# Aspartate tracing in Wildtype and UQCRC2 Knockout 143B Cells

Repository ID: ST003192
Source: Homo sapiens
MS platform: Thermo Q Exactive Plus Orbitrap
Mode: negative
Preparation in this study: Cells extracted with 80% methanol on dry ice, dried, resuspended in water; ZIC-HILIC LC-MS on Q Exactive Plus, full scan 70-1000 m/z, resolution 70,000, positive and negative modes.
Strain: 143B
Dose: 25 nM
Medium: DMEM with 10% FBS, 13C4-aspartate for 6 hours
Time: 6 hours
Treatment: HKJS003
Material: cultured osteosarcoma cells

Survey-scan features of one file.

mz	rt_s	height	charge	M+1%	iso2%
107.024	835	1.2e5	-	-	-
175.061	835	1.1e5	-	-	-
150.066	835	1.0e5	-	-	-
147.066	835	9.5e4	-	-	-
186.077	835	9.5e4	-	-	-
160.050	835	9.3e4	-	-	-
172.062	835	9.1e4	-	-	-
162.066	835	8.7e4	-	-	-
187.061	835	8.0e4	-	-	-
108.019	835	7.5e4	-	-	-
149.046	835	7.2e4	-	-	-
93.008	835	6.8e4	-	-	-
82.040	835	6.7e4	-	-	-
189.077	835	6.7e4	-	-	-
146.071	835	6.4e4	-	-	-
198.077	835	6.1e4	-	-	-
110.034	835	5.6e4	-	-	-
202.072	835	5.5e4	-	-	-
119.024	835	5.4e4	-	-	-
135.055	835	5.4e4	-	-	-
146.035	835	5.4e4	-	-	-
201.077	835	5.4e4	-	-	-
177.077	835	5.3e4	-	-	-
99.018	835	5.3e4	-	-	-
216.088	835	5.1e4	-	-	-
151.050	835	4.3e4	-	-	-
183.066	835	4.3e4	-	-	-
214.070	835	4.2e4	-	-	-
166.061	835	4.2e4	-	-	-
158.046	835	3.7e4	-	-	-
228.088	835	3.6e4	-	-	-
216.915	835	3.2e4	-	-	-
126.018	835	2.8e4	-	-	-
191.107	835	2.6e4	-	-	-
225.088	835	2.6e4	-	-	-
244.083	835	2.5e4	-	-	-
214.858	835	2.4e4	-	-	-
139.039	835	2.3e4	-	-	-
75.993	836	2.8e4	-	-	-
105.054	836	2.4e4	-	-	-
84.008	837	3.7e4	-	-	-
105.018	837	2.9e4	-	-	-
101.023	839	2.5e5	-	-	-
94.036	839	2.1e5	-	-	-
87.044	839	2.0e5	-	-	-
133.086	839	2.9e4	-	-	-
142.094	839	2.8e4	-	-	-
144.073	840	3.3e4	-	-	-
184.097	840	2.6e4	-	-	-
126.055	842	4.4e4	-	-	-
127.050	842	3.2e4	-	-	-
165.054	842	2.9e4	-	-	-
143.034	842	2.7e4	-	-	-
194.914	842	2.3e4	-	-	-
145.051	843	1.3e5	-	-	-
108.020	843	3.3e4	-	-	-
91.930	843	3.2e4	-	-	-
115.002	843	2.7e4	-	-	-
211.169	843	2.5e4	-	-	-
116.070	845	2.5e5	-	-	-
152.070	845	2.8e4	-	-	-
112.998	845	2.5e4	-	-	-
112.936	846	1.5e5	-	-	-
107.043	846	7.5e4	-	-	-
133.039	846	4.3e4	-	-	-
105.033	846	3.8e4	-	-	-
137.096	846	3.2e4	-	-	-
78.965	846	2.9e4	-	-	-
150.055	846	2.8e4	-	-	-
157.115	848	5.8e4	-	-	-
146.071	848	4.2e4	-	-	-
197.154	848	3.6e4	-	-	-
146.045	848	3.2e4	-	-	-
195.032	848	3.1e4	-	-	-
138.066	848	2.8e4	-	-	-
183.066	848	2.6e4	-	-	-
179.055	849	2.7e4	-	-	-
116.034	851	4.1e4	-	-	-
164.107	851	2.7e4	-	-	-
186.084	851	2.5e4	-	-	-
157.116	852	6.1e4	-	-	-
139.006	852	2.9e4	-	-	-
198.112	852	2.5e4	-	-	-
195.138	854	2.5e4	-	-	-
156.948	855	2.4e4	-	-	-
214.188	855	2.4e4	-	-	-
109.028	856	3.2e4	-	-	-
97.064	856	2.6e4	-	-	-
133.039	858	5.0e4	-	-	-
216.088	858	3.3e4	-	-	-
135.055	858	3.1e4	-	-	-
116.024	858	2.9e4	-	-	-
123.019	858	2.7e4	-	-	-
186.077	859	5.1e4	-	-	-
183.066	859	3.5e4	-	-	-
108.019	859	3.0e4	-	-	-
173.045	859	2.8e4	-	-	-
150.030	859	2.6e4	-	-	-
198.923	861	3.2e4	-	-	-
179.070	861	2.9e4	-	-	-
